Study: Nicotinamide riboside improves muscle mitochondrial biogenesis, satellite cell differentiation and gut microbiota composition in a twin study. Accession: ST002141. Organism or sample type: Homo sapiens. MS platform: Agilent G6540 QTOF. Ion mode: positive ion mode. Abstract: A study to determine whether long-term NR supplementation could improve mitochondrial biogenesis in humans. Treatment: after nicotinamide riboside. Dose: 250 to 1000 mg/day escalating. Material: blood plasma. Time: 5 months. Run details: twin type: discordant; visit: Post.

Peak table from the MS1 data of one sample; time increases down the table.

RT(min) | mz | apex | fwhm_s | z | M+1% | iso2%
5.88 | 203.061 | 5.1e2 | 10 | - | - | -
5.88 | 90.935 | 4.4e2 | 9 | - | - | -
5.90 | 198.088 | 1.7e3 | 2 | - | - | -
5.90 | 145.985 | 5.3e2 | 5 | - | - | -
5.90 | 679.511 | 4.6e2 | 18 | - | - | -
5.91 | 151.047 | 9.5e2 | 2 | - | - | -
5.91 | 173.030 | 8.1e2 | 2 | - | - | -
5.91 | 791.509 | 6.8e2 | 2 | - | - | -
5.91 | 584.473 | 6.3e2 | 31 | - | - | -
5.91 | 246.149 | 6.0e2 | 3 | - | - | -
5.91 | 336.313 | 5.4e2 | 6 | - | - | -
5.91 | 226.177 | 5.1e2 | 9 | - | - | -
5.91 | 213.122 | 4.3e2 | 4 | - | - | -
5.92 | 247.094 | 1.6e3 | 4 | - | - | -
5.92 | 140.044 | 8.5e2 | 2 | - | - | -
5.92 | 239.149 | 7.4e2 | 19 | - | - | -
5.92 | 76.039 | 7.2e2 | 2 | - | - | -
5.92 | 378.324 | 5.1e2 | 5 | - | - | -
5.92 | 242.222 | 3.9e2 | 9 | - | - | -
5.93 | 310.311 | 1.8e3 | 84 | - | - | -
5.93 | 308.296 | 8.1e2 | 9 | - | - | -
5.93 | 158.964 | 6.9e2 | 7 | - | - | -
5.93 | 413.265 | 5.1e2 | 4 | - | - | -
5.93 | 143.153 | 5.0e2 | 4 | - | - | -
5.93 | 147.112 | 4.5e2 | 6 | - | - | -
5.94 | 317.055 | 7.6e2 | 7 | - | - | -
5.94 | 436.342 | 6.7e2 | 6 | - | - | -
5.94 | 707.490 | 5.0e2 | 4 | - | - | -
5.94 | 339.040 | 4.9e2 | 7 | - | - | -
5.94 | 316.321 | 4.8e2 | 21 | - | - | -
5.94 | 289.292 | 4.6e2 | 4 | - | - | -
5.94 | 513.417 | 4.5e2 | 9 | - | - | -
5.95 | 394.353 | 2.3e3 | 134 | - | - | -
5.95 | 261.145 | 7.5e2 | 4 | - | - | -
5.95 | 148.097 | 7.1e2 | 6 | - | - | -
5.96 | 557.440 | 6.4e2 | 3 | - | - | -
5.97 | 157.170 | 1.4e3 | 31 | - | - | -
5.98 | 322.287 | 6.0e2 | 5 | - | - | -
5.98 | 181.134 | 5.3e2 | 6 | - | - | -
5.99 | 171.077 | 2.1e3 | 13 | - | - | -
5.99 | 164.029 | 1.5e3 | 4 | - | - | -
5.99 | 189.088 | 8.1e2 | 9 | - | - | -
5.99 | 176.102 | 5.9e2 | 6 | - | - | -
5.99 | 782.509 | 5.7e2 | 3 | - | - | -
5.99 | 416.146 | 5.6e2 | 6 | - | - | -
5.99 | 458.096 | 5.1e2 | 3 | - | - | -
5.99 | 155.082 | 4.9e2 | 10 | - | - | -
5.99 | 147.984 | 4.4e2 | 7 | - | - | -
6.00 | 173.091 | 9.0e2 | 5 | - | - | -
6.00 | 436.114 | 5.9e2 | 3 | - | - | -
6.00 | 601.472 | 4.1e2 | 5 | - | - | -
6.01 | 216.967 | 4.7e2 | 6 | - | - | -
6.01 | 272.232 | 4.0e2 | 27 | - | - | -
6.02 | 175.107 | 1.8e3 | 4 | - | - | -
6.02 | 189.123 | 1.1e3 | 3 | - | - | -
6.02 | 658.510 | 5.5e2 | 21 | 1 | 46 | -
6.02 | 391.341 | 5.3e2 | 7 | - | - | -
6.02 | 428.337 | 5.3e2 | 19 | - | - | -
6.02 | 197.091 | 3.8e2 | 4 | - | - | -
6.03 | 203.113 | 7.1e2 | 9 | - | - | -
6.03 | 158.154 | 6.5e2 | 7 | - | - | -
6.03 | 142.947 | 5.9e2 | 2 | - | - | -
6.03 | 114.055 | 5.7e2 | 12 | - | - | -
6.03 | 312.362 | 4.6e2 | 8 | - | - | -
6.03 | 425.366 | 4.1e2 | 9 | - | - | -
6.04 | 122.054 | 1.4e3 | 3 | - | - | -
6.04 | 213.197 | 4.4e2 | 12 | - | - | -
6.04 | 213.144 | 4.3e2 | 6 | - | - | -
6.04 | 214.179 | 4.2e2 | 4 | - | - | -
6.05 | 223.987 | 5.6e2 | 6 | - | - | -
6.05 | 279.159 | 4.0e2 | 6 | - | - | -
6.05 | 123.055 | 3.8e2 | 8 | - | - | -
6.06 | 244.130 | 2.0e3 | 3 | - | - | -
6.06 | 184.071 | 1.2e3 | 4 | - | - | -
6.06 | 225.132 | 5.7e2 | 14 | - | - | -
6.06 | 145.076 | 5.1e2 | 20 | - | - | -
6.06 | 212.146 | 5.1e2 | 5 | - | - | -
6.06 | 615.489 | 4.5e2 | 9 | - | - | -
6.07 | 208.134 | 7.1e2 | 7 | - | - | -
6.08 | 119.089 | 1.1e3 | 7 | - | - | -
6.08 | 195.185 | 6.9e2 | 16 | - | - | -
6.08 | 139.049 | 5.5e2 | 12 | - | - | -
6.08 | 322.287 | 4.5e2 | 3 | - | - | -
6.08 | 513.421 | 4.3e2 | 4 | - | - | -
6.08 | 111.055 | 3.8e2 | 7 | - | - | -
6.09 | 614.484 | 9.3e2 | 37 | - | - | -
6.09 | 199.128 | 7.7e2 | 8 | - | - | -
6.09 | 377.327 | 6.1e2 | 15 | - | - | -
6.09 | 497.425 | 5.0e2 | 14 | - | - | -
6.09 | 325.202 | 4.5e2 | 4 | - | - | -
6.09 | 237.169 | 4.3e2 | 21 | - | - | -
6.10 | 116.070 | 1.1e3 | 4 | - | - | -
6.10 | 212.173 | 5.9e2 | 2 | - | - | -
6.11 | 147.076 | 1.4e3 | 6 | - | - | -
6.11 | 382.379 | 1.3e3 | 8 | - | - | -
6.11 | 198.160 | 1.1e3 | 9 | - | - | -
6.11 | 413.268 | 7.1e2 | 11 | - | - | -
6.11 | 416.148 | 6.3e2 | 3 | - | - | -
6.11 | 707.490 | 4.5e2 | 14 | - | - | -
6.12 | 435.322 | 7.5e2 | 12 | - | - | -
6.12 | 193.143 | 6.9e2 | 7 | - | - | -
6.12 | 365.344 | 5.0e2 | 7 | - | - | -
6.12 | 409.372 | 4.8e2 | 18 | - | - | -
6.13 | 367.148 | 1.5e3 | 3 | - | - | -
6.13 | 150.111 | 4.0e2 | 5 | - | - | -
6.14 | 167.013 | 5.2e2 | 16 | - | - | -
6.14 | 242.223 | 4.6e2 | 4 | - | - | -
6.15 | 105.954 | 1.5e3 | 35 | - | - | -
6.15 | 114.065 | 5.0e2 | 9 | - | - | -
6.15 | 339.039 | 4.0e2 | 14 | - | - | -
6.16 | 312.324 | 6.0e2 | 7 | - | - | -
6.16 | 237.232 | 4.9e2 | 10 | - | - | -
6.16 | 361.021 | 3.8e2 | 4 | - | - | -
6.17 | 383.398 | 9.6e2 | 27 | - | - | -
6.17 | 538.542 | 3.9e2 | 12 | - | - | -
6.17 | 213.197 | 3.7e2 | 6 | - | - | -
6.18 | 266.223 | 5.4e2 | 11 | - | - | -
6.19 | 195.185 | 4.5e2 | 3 | - | - | -
6.20 | 336.316 | 7.0e2 | 10 | - | - | -
6.20 | 527.430 | 4.3e2 | 5 | - | - | -
6.21 | 708.505 | 6.3e2 | 12 | - | - | -
6.21 | 203.063 | 4.9e2 | 9 | - | - | -
6.21 | 300.205 | 4.0e2 | 5 | - | - | -
6.21 | 226.180 | 4.0e2 | 6 | - | - | -
6.21 | 294.205 | 3.8e2 | 4 | - | - | -
6.22 | 300.109 | 2.3e3 | 3 | - | - | -
6.22 | 663.454 | 1.3e3 | 32 | - | - | -
6.22 | 105.041 | 5.7e2 | 5 | - | - | -
6.22 | 428.383 | 5.3e2 | 18 | - | - | -
6.22 | 182.960 | 4.6e2 | 7 | - | - | -
6.23 | 556.442 | 1.1e3 | 43 | 1 | 31 | -
6.23 | 226.162 | 7.4e2 | 3 | - | - | -
6.23 | 155.117 | 4.8e2 | 4 | - | - | -
6.23 | 285.299 | 4.6e2 | 13 | - | - | -
6.23 | 141.066 | 4.4e2 | 27 | - | - | -
6.23 | 250.178 | 3.9e2 | 9 | - | - | -
6.24 | 103.955 | 2.2e3 | 82 | - | - | -
6.24 | 436.340 | 8.8e2 | 20 | - | - | -
6.24 | 223.989 | 8.7e2 | 6 | - | - | -
6.24 | 162.076 | 8.4e2 | 4 | - | - | -
6.24 | 129.102 | 7.0e2 | 5 | - | - | -
6.24 | 198.161 | 6.1e2 | 9 | - | - | -
6.24 | 615.483 | 4.1e2 | 9 | - | - | -
6.25 | 109.076 | 8.8e2 | 23 | - | - | -
6.25 | 229.198 | 6.6e2 | 9 | - | - | -
6.25 | 571.460 | 5.5e2 | 35 | - | - | -
6.25 | 103.050 | 4.1e2 | 7 | - | - | -
6.25 | 675.675 | 4.0e2 | 7 | - | - | -
6.25 | 566.569 | 3.8e2 | 5 | - | - | -
6.26 | 339.345 | 1.5e3 | 37 | 1 | 26 | -
6.26 | 139.123 | 1.4e3 | 9 | - | - | -
6.26 | 395.356 | 7.5e2 | 21 | - | - | -
6.26 | 311.314 | 6.2e2 | 5 | - | - | -
6.27 | 276.196 | 1.1e3 | 2 | - | - | -
6.27 | 244.191 | 7.7e2 | 20 | - | - | -
6.27 | 226.158 | 6.8e2 | 5 | - | - | -
6.27 | 157.134 | 6.5e2 | 9 | - | - | -
6.27 | 316.323 | 5.5e2 | 16 | - | - | -
6.28 | 152.118 | 5.1e2 | 3 | - | - | -
6.28 | 679.509 | 3.8e2 | 9 | - | - | -
6.29 | 628.498 | 5.7e2 | 60 | - | - | -
6.30 | 142.097 | 6.9e2 | 11 | - | - | -
6.30 | 416.148 | 5.9e2 | 6 | - | - | -
6.30 | 230.118 | 5.2e2 | 3 | - | - | -
6.30 | 181.168 | 4.9e2 | 6 | - | - | -
6.31 | 315.127 | 2.3e3 | 2 | - | - | -
6.31 | 184.145 | 1.9e3 | 9 | - | - | -
6.31 | 514.108 | 1.9e3 | 3 | 1 | 35 | -
6.31 | 264.119 | 1.5e3 | 3 | - | - | -
6.31 | 151.047 | 1.5e3 | 4 | - | - | -
6.31 | 152.032 | 1.4e3 | 3 | - | - | -
6.31 | 369.047 | 1.3e3 | 4 | - | - | -
6.31 | 488.132 | 1.0e3 | 2 | - | - | -
6.31 | 129.066 | 8.6e2 | 4 | - | - | -
6.31 | 499.143 | 8.1e2 | 4 | - | - | -
6.31 | 578.101 | 6.4e2 | 2 | - | - | -
6.31 | 631.176 | 4.4e2 | 3 | - | - | -
6.31 | 644.492 | 3.8e2 | 18 | - | - | -
6.32 | 347.065 | 1.7e3 | 3 | - | - | -
6.32 | 132.076 | 1.0e3 | 4 | - | - | -
6.32 | 809.524 | 1.0e3 | 4 | - | - | -
6.32 | 359.092 | 1.0e3 | 4 | - | - | -
6.32 | 337.107 | 9.5e2 | 3 | - | - | -
6.32 | 643.270 | 6.3e2 | 3 | - | - | -
6.32 | 682.158 | 5.8e2 | 2 | - | - | -
6.32 | 521.122 | 5.6e2 | 2 | - | - | -
6.32 | 237.232 | 5.3e2 | 18 | - | - | -
6.32 | 640.070 | 4.4e2 | 2 | - | - | -
6.33 | 331.093 | 2.0e3 | 4 | - | - | -
6.33 | 189.087 | 4.8e2 | 10 | - | - | -
6.34 | 309.987 | 7.7e2 | 7 | - | - | -
6.34 | 196.145 | 5.7e2 | 15 | - | - | -
6.34 | 170.131 | 5.0e2 | 3 | - | - | -
6.34 | 210.160 | 4.1e2 | 8 | - | - | -
6.35 | 383.397 | 8.8e2 | 8 | - | - | -
6.35 | 212.144 | 8.3e2 | 35 | - | - | -
6.35 | 165.111 | 6.7e2 | 5 | - | - | -
6.35 | 227.175 | 6.0e2 | 8 | - | - | -
6.37 | 190.119 | 1.3e3 | 2 | - | - | -
6.37 | 312.362 | 6.2e2 | 10 | - | - | -
6.37 | 493.086 | 5.8e2 | 6 | - | - | -
6.37 | 312.325 | 4.7e2 | 14 | - | - | -
6.38 | 248.112 | 9.1e2 | 2 | - | - | -
6.38 | 223.990 | 6.6e2 | 6 | - | - | -
6.38 | 363.309 | 5.9e2 | 14 | - | - | -
6.38 | 167.012 | 5.5e2 | 4 | - | - | -
6.38 | 707.490 | 4.5e2 | 19 | - | - | -
6.38 | 409.374 | 4.3e2 | 9 | - | - | -
6.38 | 155.082 | 4.1e2 | 7 | - | - | -
6.39 | 439.378 | 6.5e2 | 7 | - | - | -
6.39 | 658.512 | 5.0e2 | 9 | - | - | -
6.39 | 708.505 | 3.8e2 | 6 | - | - | -
6.40 | 308.295 | 7.9e2 | 35 | - | - | -
6.40 | 243.135 | 5.6e2 | 4 | - | - | -
6.40 | 336.324 | 5.5e2 | 5 | - | - | -
6.40 | 147.983 | 4.5e2 | 6 | - | - | -
6.40 | 488.952 | 4.2e2 | 4 | - | - | -
6.41 | 736.989 | 7.9e2 | 3 | - | - | -
6.41 | 1083.001 | 7.1e2 | 2 | 1 | 71 | -
6.41 | 226.160 | 6.9e2 | 9 | - | - | -
6.41 | 266.222 | 4.5e2 | 10 | - | - | -
6.41 | 256.174 | 4.3e2 | 25 | - | - | -
6.42 | 478.064 | 2.0e3 | 3 | - | - | -
6.42 | 824.075 | 1.9e3 | 2 | 1 | 37 | -
6.42 | 1059.008 | 1.4e3 | 9 | - | - | -
6.42 | 244.189 | 8.5e2 | 4 | - | - | -
6.42 | 203.064 | 5.8e2 | 16 | - | - | -
6.42 | 717.014 | 5.7e2 | 3 | - | - | -
6.42 | 235.093 | 5.7e2 | 9 | - | - | -
6.42 | 1404.019 | 5.3e2 | 2 | - | - | -
6.42 | 123.055 | 4.9e2 | 10 | - | - | -
6.43 | 1062.015 | 1.1e3 | 8 | - | - | -
6.43 | 1382.033 | 1.0e3 | 7 | - | - | -
6.43 | 116.034 | 7.2e2 | 2 | - | - | -
6.43 | 675.672 | 6.2e2 | 8 | - | - | -
6.43 | 788.963 | 4.9e2 | 13 | - | - | -
6.43 | 303.028 | 4.4e2 | 9 | - | - | -
6.43 | 1411.007 | 4.3e2 | 4 | - | - | -
6.43 | 1049.011 | 4.2e2 | 4 | - | - | -
6.45 | 1036.030 | 1.9e3 | 7 | - | - | -
6.45 | 132.065 | 1.5e3 | 6 | - | - | -
6.45 | 452.394 | 1.3e3 | 58 | 1 | 42 | -
6.45 | 1406.020 | 1.3e3 | 8 | 1 | 89 | -
6.45 | 344.015 | 1.1e3 | 9 | - | - | -
6.45 | 150.076 | 8.8e2 | 2 | - | - | -
6.45 | 1058.004 | 7.8e2 | 8 | - | - | -
6.45 | 1064.497 | 5.2e2 | 4 | 1 | 88 | -
6.45 | 1238.491 | 4.9e2 | 4 | - | - | -
6.45 | 689.020 | 4.8e2 | 6 | - | - | -
6.45 | 1074.985 | 4.2e2 | 7 | - | - | -
6.45 | 156.114 | 4.2e2 | 20 | - | - | -
6.45 | 468.091 | 4.1e2 | 4 | - | - | -
6.45 | 891.983 | 4.0e2 | 4 | - | - | -
6.46 | 1383.033 | 2.1e3 | 6 | 1 | 111 | 82
6.46 | 1436.955 | 1.7e3 | 6 | 1 | 116 | 99
6.46 | 146.081 | 8.4e2 | 7 | - | - | -
6.46 | 1434.955 | 8.0e2 | 6 | 1 | 101 | -
6.46 | 527.434 | 6.8e2 | 13 | - | - | -
6.46 | 565.566 | 6.6e2 | 22 | - | - | -
6.46 | 1090.948 | 6.5e2 | 7 | - | - | -
6.46 | 195.185 | 5.6e2 | 12 | - | - | -
6.46 | 1420.987 | 4.7e2 | 7 | 2 | 104 | -
6.46 | 712.009 | 4.6e2 | 4 | - | - | -
6.46 | 1432.977 | 4.2e2 | 6 | - | - | -
6.46 | 1223.007 | 4.2e2 | 4 | - | - | -
6.46 | 892.987 | 3.8e2 | 4 | - | - | -
6.47 | 1035.025 | 9.7e2 | 5 | - | - | -
6.47 | 786.954 | 7.0e2 | 9 | - | - | -
6.47 | 1075.980 | 5.8e2 | 7 | - | - | -
6.47 | 1381.036 | 4.9e2 | 4 | - | - | -
6.47 | 125.069 | 4.4e2 | 5 | - | - | -
6.47 | 1089.948 | 4.3e2 | 7 | - | - | -
6.47 | 180.087 | 4.3e2 | 9 | - | - | -
6.47 | 679.509 | 3.9e2 | 6 | - | - | -
6.48 | 345.022 | 2.0e3 | 12 | - | - | -
6.48 | 690.023 | 1.3e3 | 7 | - | - | -
6.48 | 716.010 | 1.1e3 | 13 | - | - | -
6.48 | 1405.015 | 1.0e3 | 8 | - | - | -
6.48 | 349.021 | 1.0e3 | 9 | - | - | -
6.48 | 875.511 | 4.8e2 | 6 | 2 | 153 | -
6.48 | 1249.485 | 4.6e2 | 6 | - | - | -
6.48 | 331.052 | 3.9e2 | 4 | - | - | -
6.48 | 1059.507 | 3.9e2 | 6 | - | - | -
6.49 | 1091.948 | 1.2e3 | 6 | 1 | 97 | 38
6.49 | 487.948 | 1.1e3 | 21 | - | - | -
6.49 | 244.191 | 9.9e2 | 13 | - | - | -
6.49 | 712.998 | 8.8e2 | 12 | - | - | -
6.49 | 109.076 | 7.8e2 | 4 | - | - | -
6.49 | 1421.989 | 5.3e2 | 6 | - | - | -
6.50 | 787.953 | 8.4e2 | 8 | - | - | -
6.50 | 428.336 | 8.1e2 | 34 | - | - | -
6.50 | 713.003 | 7.2e2 | 6 | - | - | -
6.50 | 730.977 | 6.3e2 | 7 | - | - | -
6.50 | 232.015 | 5.5e2 | 5 | - | - | -
6.50 | 229.199 | 5.4e2 | 9 | - | - | -
6.50 | 311.124 | 5.3e2 | 3 | - | - | -
6.50 | 1076.985 | 4.7e2 | 11 | 1 | 66 | -
6.50 | 210.161 | 4.2e2 | 9 | - | - | -
6.50 | 1460.951 | 3.8e2 | 7 | - | - | -
6.51 | 266.221 | 6.3e2 | 5 | - | - | -
6.51 | 1058.014 | 5.9e2 | 7 | - | - | -
6.51 | 1404.011 | 5.3e2 | 4 | - | - | -
6.51 | 729.976 | 4.6e2 | 4 | - | - | -
6.51 | 628.501 | 4.3e2 | 10 | - | - | -
6.52 | 302.018 | 9.3e2 | 6 | - | - | -
6.52 | 158.154 | 8.2e2 | 9 | - | - | -
6.52 | 125.072 | 4.5e2 | 5 | - | - | -
6.52 | 809.933 | 4.4e2 | 12 | - | - | -
6.53 | 276.197 | 8.4e2 | 12 | - | - | -
6.53 | 389.970 | 7.5e2 | 5 | - | - | -
6.53 | 1081.991 | 7.4e2 | 10 | - | - | -
6.53 | 145.985 | 6.8e2 | 18 | - | - | -
6.53 | 382.992 | 5.5e2 | 16 | - | - | -
6.53 | 288.154 | 5.5e2 | 3 | - | - | -
6.53 | 789.987 | 4.5e2 | 12 | - | - | -
6.53 | 312.361 | 3.8e2 | 8 | - | - | -
6.54 | 116.071 | 1.2e3 | 5 | - | - | -
6.54 | 114.055 | 7.9e2 | 8 | - | - | -
6.54 | 493.063 | 6.9e2 | 3 | - | - | -
6.54 | 1080.992 | 5.0e2 | 9 | - | - | -
6.54 | 1079.983 | 4.0e2 | 6 | - | - | -
6.55 | 868.120 | 2.4e3 | 3 | 1 | 36 | -
6.55 | 867.114 | 2.2e3 | 3 | - | - | -
6.55 | 198.085 | 2.0e3 | 3 | - | - | -
6.55 | 889.093 | 9.7e2 | 2 | - | - | -
6.55 | 494.068 | 7.2e2 | 4 | - | - | -
6.55 | 149.023 | 5.8e2 | 28 | - | - | -
6.55 | 839.075 | 5.7e2 | 2 | - | - | -
6.55 | 312.324 | 5.5e2 | 6 | - | - | -
6.55 | 617.037 | 4.8e2 | 4 | - | - | -
6.55 | 130.101 | 3.8e2 | 2 | - | - | -
6.56 | 113.071 | 2.1e3 | 3 | - | - | -
6.56 | 70.065 | 1.7e3 | 3 | - | - | -
6.56 | 544.093 | 1.6e3 | 3 | - | - | -
6.56 | 543.084 | 1.0e3 | 3 | - | - | -
6.56 | 184.144 | 5.3e2 | 15 | - | - | -
6.57 | 264.119 | 1.6e3 | 3 | - | - | -
6.57 | 217.154 | 9.4e2 | 3 | - | - | -
6.57 | 556.438 | 7.1e2 | 6 | - | - | -
6.57 | 336.319 | 6.0e2 | 25 | - | - | -
6.57 | 115.087 | 4.7e2 | 4 | - | - | -
6.57 | 195.148 | 4.5e2 | 7 | - | - | -
6.58 | 164.092 | 1.1e3 | 4 | - | - | -
6.58 | 384.400 | 6.4e2 | 15 | - | - | -
6.58 | 1103.971 | 4.2e2 | 6 | - | - | -
6.59 | 196.061 | 2.3e3 | 3 | - | - | -
6.59 | 735.983 | 7.9e2 | 16 | - | - | -
6.59 | 436.341 | 7.8e2 | 16 | - | - | -
6.59 | 381.988 | 7.3e2 | 11 | - | - | -
6.60 | 736.989 | 8.5e2 | 12 | - | - | -
6.60 | 390.982 | 8.4e2 | 18 | - | - | -
6.60 | 394.168 | 8.4e2 | 6 | - | - | -
6.60 | 370.002 | 7.4e2 | 9 | - | - | -
6.60 | 468.089 | 5.1e2 | 10 | - | - | -
6.60 | 367.002 | 4.0e2 | 19 | - | - | -
6.60 | 322.287 | 4.0e2 | 7 | - | - | -
6.60 | 488.953 | 3.9e2 | 5 | - | - | -
6.61 | 365.105 | 5.1e2 | 4 | - | - | -
6.61 | 1075.974 | 4.4e2 | 3 | - | - | -
6.61 | 347.314 | 4.2e2 | 6 | - | - | -
6.62 | 381.984 | 5.9e2 | 14 | - | - | -
6.62 | 504.945 | 4.5e2 | 4 | - | - | -
6.62 | 758.967 | 4.1e2 | 13 | - | - | -
6.63 | 786.966 | 4.3e2 | 8 | - | - | -
6.63 | 758.977 | 3.8e2 | 8 | - | - | -
6.64 | 367.992 | 2.1e3 | 9 | - | - | -
6.64 | 390.979 | 8.6e2 | 5 | - | - | -
6.64 | 167.013 | 5.7e2 | 9 | - | - | -
6.64 | 141.101 | 5.6e2 | 6 | - | - | -
6.64 | 90.935 | 4.4e2 | 18 | - | - | -
6.64 | 114.091 | 3.8e2 | 4 | - | - | -
6.65 | 312.327 | 5.5e2 | 7 | - | - | -
6.65 | 208.137 | 4.3e2 | 4 | - | - | -
6.65 | 210.160 | 3.8e2 | 6 | - | - | -
6.66 | 222.112 | 1.1e3 | 21 | - | - | -
6.66 | 571.460 | 5.6e2 | 8 | - | - | -
6.66 | 208.132 | 5.6e2 | 19 | - | - | -
6.66 | 272.234 | 4.3e2 | 9 | - | - | -
6.67 | 614.484 | 1.1e3 | 30 | - | - | -
6.67 | 142.097 | 9.3e2 | 9 | - | - | -
6.67 | 111.055 | 6.7e2 | 10 | - | - | -
6.67 | 740.999 | 4.2e2 | 11 | - | - | -
6.67 | 333.298 | 4.0e2 | 8 | - | - | -
6.68 | 227.175 | 9.0e2 | 6 | - | - | -
6.68 | 422.000 | 6.8e2 | 16 | - | - | -
6.68 | 165.112 | 6.0e2 | 17 | - | - | -
6.68 | 358.367 | 5.0e2 | 5 | - | - | -
6.68 | 768.946 | 4.5e2 | 14 | - | - | -
6.69 | 746.961 | 8.5e2 | 15 | 1 | 61 | 51
6.69 | 398.979 | 7.1e2 | 11 | - | - | -
6.69 | 279.160 | 4.3e2 | 16 | - | - | -
6.69 | 294.204 | 4.2e2 | 7 | - | - | -
6.69 | 1069.991 | 3.7e2 | 4 | 1 | 98 | -
6.70 | 469.393 | 6.9e2 | 9 | - | - | -
6.70 | 243.286 | 4.9e2 | 4 | - | - | -
6.70 | 226.180 | 4.0e2 | 4 | - | - | -
6.70 | 171.149 | 4.0e2 | 20 | - | - | -
6.70 | 476.950 | 3.9e2 | 3 | - | - | -
6.71 | 724.982 | 1.1e3 | 10 | 1 | 49 | 50
6.71 | 239.147 | 4.7e2 | 13 | - | - | -
